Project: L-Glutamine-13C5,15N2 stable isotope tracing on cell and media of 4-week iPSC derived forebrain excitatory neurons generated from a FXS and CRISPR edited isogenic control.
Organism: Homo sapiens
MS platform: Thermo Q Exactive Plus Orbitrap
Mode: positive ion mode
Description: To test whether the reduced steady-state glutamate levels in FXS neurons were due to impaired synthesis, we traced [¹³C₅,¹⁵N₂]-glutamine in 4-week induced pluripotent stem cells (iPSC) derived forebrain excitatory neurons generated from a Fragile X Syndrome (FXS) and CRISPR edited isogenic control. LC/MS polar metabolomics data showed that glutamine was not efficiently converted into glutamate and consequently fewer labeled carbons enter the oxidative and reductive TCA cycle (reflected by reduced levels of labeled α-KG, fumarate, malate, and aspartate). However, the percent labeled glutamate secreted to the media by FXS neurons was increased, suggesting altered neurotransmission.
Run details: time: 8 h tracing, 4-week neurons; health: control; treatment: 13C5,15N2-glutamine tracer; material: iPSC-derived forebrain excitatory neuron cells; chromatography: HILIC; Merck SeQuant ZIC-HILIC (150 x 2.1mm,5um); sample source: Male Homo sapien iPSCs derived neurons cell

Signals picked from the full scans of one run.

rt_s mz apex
785 371.212 6.8e5
785 97.077 6.7e5
785 349.231 6.1e5
785 70.066 5.7e5
785 393.194 3.2e5
785 393.182 1.4e5
785 246.134 7.0e4
785 313.176 6.0e4
785 120.102 4.6e4
785 182.118 4.6e4
785 213.094 4.4e4
785 180.113 3.9e4
787 213.075 2.9e5
787 277.073 1.2e5
788 175.112 7.1e5
788 237.081 2.9e5
788 396.227 2.2e5
788 235.057 2.1e5
788 415.176 1.6e5
788 325.047 1.0e5
788 191.093 7.5e4
788 162.113 6.0e4
788 198.128 5.9e4
788 437.158 5.8e4
788 159.157 5.7e4
788 415.164 5.5e4
788 253.096 5.2e4
788 72.082 4.5e4
788 133.101 4.4e4
788 136.112 4.2e4
788 235.098 4.1e4
790 241.065 2.0e5
790 175.098 1.8e5
790 259.075 1.5e5
790 220.112 9.3e4
790 180.074 7.5e4
790 176.093 4.8e4
790 122.060 4.7e4
790 130.162 4.6e4
791 96.081 7.1e5
791 135.081 6.4e4
791 203.121 4.7e4
791 105.034 4.2e4
793 157.108 1.8e5
793 177.113 8.8e4
793 368.196 6.5e4
793 131.101 5.8e4
793 184.133 5.7e4
793 195.088 5.4e4
793 84.064 5.1e4
793 178.086 5.1e4
793 166.123 5.0e4
794 231.069 5.8e4
794 170.092 4.8e4
794 126.078 4.7e4
794 314.269 4.2e4
794 126.075 4.2e4
794 176.112 3.8e4
794 215.158 3.6e4
794 225.196 3.6e4
795 97.076 5.4e5
795 173.165 4.9e4
797 107.071 7.0e4
797 186.124 5.1e4
798 83.050 5.2e4
800 128.082 2.7e5
800 209.190 4.2e4
801 157.109 8.9e4
801 146.092 8.8e4
801 129.139 5.0e4
801 237.196 4.7e4
801 167.154 4.3e4
803 75.064 4.7e4
803 331.147 3.7e4
804 159.100 5.7e4
804 286.958 5.0e4
804 71.069 4.8e4
804 179.118 4.6e4
806 127.123 5.7e4
806 149.096 4.7e4
806 313.176 4.0e4
806 230.175 3.7e4
806 235.181 3.7e4
807 221.017 6.0e4
807 110.097 4.4e4
808 266.080 4.6e4
808 133.101 4.3e4
808 157.080 4.2e4
810 383.217 5.1e4
810 185.165 4.6e4
810 114.104 4.1e4
810 194.154 3.3e4
810 119.061 3.3e4
810 211.096 3.1e4
811 113.091 7.5e4
811 127.098 7.1e4
811 286.310 5.7e4
811 340.268 5.2e4
811 150.077 4.3e4
811 209.165 4.2e4
